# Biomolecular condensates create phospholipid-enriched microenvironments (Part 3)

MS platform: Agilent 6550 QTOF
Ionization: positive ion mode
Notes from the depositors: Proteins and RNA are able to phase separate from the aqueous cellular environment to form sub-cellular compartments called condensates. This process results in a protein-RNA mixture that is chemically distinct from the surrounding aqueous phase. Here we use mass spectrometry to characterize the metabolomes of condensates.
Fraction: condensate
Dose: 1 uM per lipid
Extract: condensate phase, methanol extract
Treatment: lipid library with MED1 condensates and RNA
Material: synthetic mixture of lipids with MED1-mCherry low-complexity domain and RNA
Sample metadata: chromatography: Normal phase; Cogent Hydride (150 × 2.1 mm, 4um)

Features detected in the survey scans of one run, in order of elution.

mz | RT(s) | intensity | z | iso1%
286.064 | 541 | 1.2e4 | - | -
129.065 | 541 | 1.1e4 | - | -
324.216 | 541 | 1.1e4 | - | -
299.161 | 541 | 7.9e3 | - | -
250.182 | 541 | 7.7e3 | - | -
250.988 | 541 | 7.1e3 | - | -
711.012 | 541 | 6.8e3 | - | -
376.992 | 541 | 6.0e3 | - | -
301.144 | 541 | 5.7e3 | - | -
157.045 | 541 | 5.4e3 | - | -
354.078 | 542 | 2.6e4 | - | -
317.057 | 542 | 2.0e4 | - | -
226.189 | 542 | 1.8e4 | - | -
253.043 | 542 | 1.6e4 | - | -
364.098 | 542 | 1.4e4 | - | -
233.077 | 542 | 1.3e4 | - | -
289.250 | 542 | 1.2e4 | - | -
185.153 | 542 | 1.1e4 | - | -
303.197 | 542 | 7.8e3 | - | -
185.119 | 542 | 7.6e3 | - | -
709.016 | 542 | 6.6e3 | - | -
201.118 | 542 | 6.3e3 | - | -
363.250 | 542 | 6.2e3 | - | -
413.262 | 542 | 5.9e3 | - | -
268.157 | 542 | 5.7e3 | - | -
196.135 | 542 | 5.5e3 | - | -
204.118 | 542 | 5.3e3 | - | -
266.135 | 542 | 4.9e3 | - | -
279.160 | 543 | 2.5e4 | - | -
121.051 | 543 | 2.2e4 | - | -
277.251 | 543 | 2.0e4 | - | -
165.054 | 543 | 1.8e4 | - | -
255.232 | 543 | 1.8e4 | - | -
254.175 | 543 | 1.5e4 | - | -
196.170 | 543 | 1.5e4 | - | -
285.206 | 543 | 1.4e4 | - | -
253.143 | 543 | 1.3e4 | - | -
307.199 | 543 | 1.3e4 | - | -
163.075 | 543 | 1.1e4 | - | -
169.088 | 543 | 1.1e4 | - | -
297.278 | 543 | 1.1e4 | - | -
327.253 | 543 | 1.1e4 | - | -
205.159 | 543 | 1.1e4 | - | -
224.165 | 543 | 1.0e4 | - | -
131.046 | 543 | 1.0e4 | - | -
303.269 | 543 | 9.9e3 | - | -
181.050 | 543 | 8.8e3 | - | -
313.146 | 543 | 8.2e3 | - | -
347.231 | 543 | 7.7e3 | - | -
206.082 | 543 | 7.5e3 | - | -
264.241 | 543 | 7.2e3 | - | -
211.169 | 543 | 7.1e3 | - | -
374.363 | 543 | 7.0e3 | - | -
198.151 | 543 | 6.8e3 | - | -
144.066 | 543 | 6.6e3 | - | -
349.345 | 543 | 6.5e3 | - | -
228.162 | 543 | 6.2e3 | - | -
230.140 | 543 | 6.0e3 | - | -
328.284 | 543 | 5.5e3 | - | -
151.081 | 543 | 5.4e3 | - | -
191.141 | 543 | 5.4e3 | - | -
372.345 | 543 | 5.3e3 | - | -
214.121 | 543 | 5.2e3 | - | -
265.143 | 543 | 5.2e3 | - | -
332.243 | 543 | 4.6e3 | - | -
219.099 | 544 | 3.8e4 | - | -
154.086 | 544 | 3.7e4 | - | -
149.023 | 544 | 3.0e4 | - | -
209.154 | 544 | 2.9e4 | - | -
774.590 | 544 | 2.4e4 | - | -
190.073 | 544 | 2.3e4 | - | -
402.234 | 544 | 1.7e4 | - | -
267.159 | 544 | 1.6e4 | - | -
297.241 | 544 | 1.5e4 | - | -
391.284 | 544 | 1.4e4 | 1 | 34
313.272 | 544 | 1.3e4 | - | -
341.197 | 544 | 1.3e4 | - | -
207.065 | 544 | 1.2e4 | - | -
280.191 | 544 | 1.0e4 | - | -
235.130 | 544 | 1.0e4 | - | -
285.172 | 544 | 1.0e4 | - | -
273.209 | 544 | 8.3e3 | - | -
283.194 | 544 | 8.3e3 | - | -
585.430 | 544 | 7.9e3 | - | -
195.105 | 544 | 7.5e3 | - | -
379.250 | 544 | 7.2e3 | - | -
270.171 | 544 | 7.1e3 | - | -
346.010 | 544 | 6.5e3 | - | -
137.096 | 544 | 6.1e3 | - | -
137.061 | 544 | 5.9e3 | - | -
274.199 | 544 | 5.6e3 | - | -
289.142 | 544 | 5.4e3 | - | -
374.287 | 544 | 4.9e3 | - | -
269.139 | 545 | 2.2e4 | - | -
266.212 | 545 | 2.2e4 | - | -
208.170 | 545 | 1.8e4 | - | -
222.148 | 545 | 1.5e4 | - | -
265.252 | 545 | 1.4e4 | - | -
703.022 | 545 | 1.3e4 | 1 | 55
249.184 | 545 | 1.2e4 | - | -
257.171 | 545 | 1.2e4 | - | -
338.233 | 545 | 1.2e4 | - | -
282.279 | 545 | 1.2e4 | - | -
200.129 | 545 | 1.0e4 | - | -
217.083 | 545 | 9.9e3 | - | -
236.130 | 545 | 9.8e3 | - | -
273.179 | 545 | 9.5e3 | - | -
111.043 | 545 | 9.2e3 | - | -
279.193 | 545 | 8.9e3 | - | -
372.241 | 545 | 8.1e3 | - | -
253.215 | 545 | 8.0e3 | - | -
232.154 | 545 | 7.3e3 | - | -
343.290 | 545 | 6.8e3 | - | -
215.165 | 545 | 6.4e3 | - | -
353.304 | 545 | 6.0e3 | - | -
339.228 | 545 | 5.7e3 | - | -
329.273 | 545 | 5.6e3 | - | -
318.227 | 545 | 5.1e3 | - | -
275.120 | 545 | 4.8e3 | - | -
353.232 | 546 | 2.1e4 | - | -
354.229 | 546 | 1.9e4 | - | -
241.181 | 546 | 1.6e4 | - | -
267.195 | 546 | 1.3e4 | - | -
283.264 | 546 | 1.3e4 | - | -
247.093 | 546 | 1.2e4 | - | -
223.166 | 546 | 1.1e4 | - | -
261.241 | 546 | 9.5e3 | - | -
256.263 | 546 | 9.2e3 | - | -
327.288 | 546 | 8.6e3 | - | -
153.092 | 546 | 8.3e3 | - | -
279.230 | 546 | 7.9e3 | - | -
208.133 | 546 | 7.8e3 | - | -
707.018 | 546 | 7.4e3 | - | -
216.159 | 546 | 6.9e3 | - | -
278.209 | 546 | 6.5e3 | - | -
197.117 | 546 | 6.4e3 | - | -
155.106 | 546 | 6.2e3 | - | -
214.184 | 546 | 5.8e3 | - | -
218.139 | 546 | 5.7e3 | - | -
270.249 | 546 | 5.6e3 | - | -
127.084 | 546 | 5.0e3 | - | -
234.148 | 546 | 4.6e3 | - | -
295.200 | 547 | 4.4e4 | - | -
734.570 | 547 | 3.8e4 | 1 | 46
302.197 | 547 | 3.7e4 | 1 | 24
371.075 | 547 | 3.6e4 | - | -
420.332 | 547 | 2.6e4 | 1 | 27
227.200 | 547 | 2.5e4 | - | -
309.170 | 547 | 1.8e4 | - | -
346.332 | 547 | 1.8e4 | 1 | 37
276.191 | 547 | 1.4e4 | - | -
188.090 | 547 | 1.1e4 | - | -
181.122 | 547 | 9.2e3 | - | -
284.294 | 547 | 8.6e3 | - | -
143.081 | 547 | 8.5e3 | - | -
218.095 | 547 | 8.4e3 | - | -
258.242 | 547 | 8.0e3 | - | -
341.304 | 547 | 8.0e3 | - | -
280.161 | 547 | 6.9e3 | - | -
247.226 | 547 | 6.9e3 | - | -
234.185 | 547 | 6.8e3 | - | -
265.214 | 547 | 6.7e3 | - | -
179.108 | 547 | 6.7e3 | - | -
309.240 | 547 | 5.5e3 | - | -
333.315 | 547 | 5.5e3 | - | -
372.315 | 547 | 5.4e3 | - | -
346.259 | 547 | 5.1e3 | - | -
324.187 | 547 | 4.9e3 | - | -
139.087 | 548 | 3.9e4 | - | -
399.107 | 548 | 2.4e4 | 1 | 21
260.167 | 548 | 2.3e4 | - | -
415.212 | 548 | 2.2e4 | - | -
342.227 | 548 | 1.6e4 | - | -
285.241 | 548 | 1.3e4 | - | -
171.138 | 548 | 1.3e4 | - | -
167.107 | 548 | 9.5e3 | - | -
95.085 | 548 | 9.2e3 | - | -
243.195 | 548 | 9.2e3 | - | -
432.243 | 548 | 8.3e3 | - | -
354.285 | 548 | 8.2e3 | - | -
285.135 | 548 | 7.6e3 | - | -
275.255 | 548 | 7.4e3 | - | -
199.097 | 548 | 7.1e3 | - | -
317.283 | 548 | 7.0e3 | - | -
239.200 | 548 | 6.9e3 | - | -
292.271 | 548 | 6.3e3 | - | -
706.453 | 548 | 6.1e3 | - | -
344.284 | 548 | 6.1e3 | - | -
794.994 | 548 | 5.5e3 | - | -
171.109 | 548 | 5.4e3 | - | -
796.990 | 548 | 5.4e3 | - | -
290.255 | 548 | 4.8e3 | - | -
383.320 | 548 | 4.3e3 | - | -
773.587 | 549 | 4.0e4 | - | -
353.012 | 549 | 3.0e4 | - | -
252.171 | 549 | 1.6e4 | - | -
701.022 | 549 | 1.5e4 | 1 | 49
252.128 | 549 | 8.0e3 | - | -
775.593 | 549 | 7.6e3 | - | -
172.097 | 549 | 6.5e3 | - | -
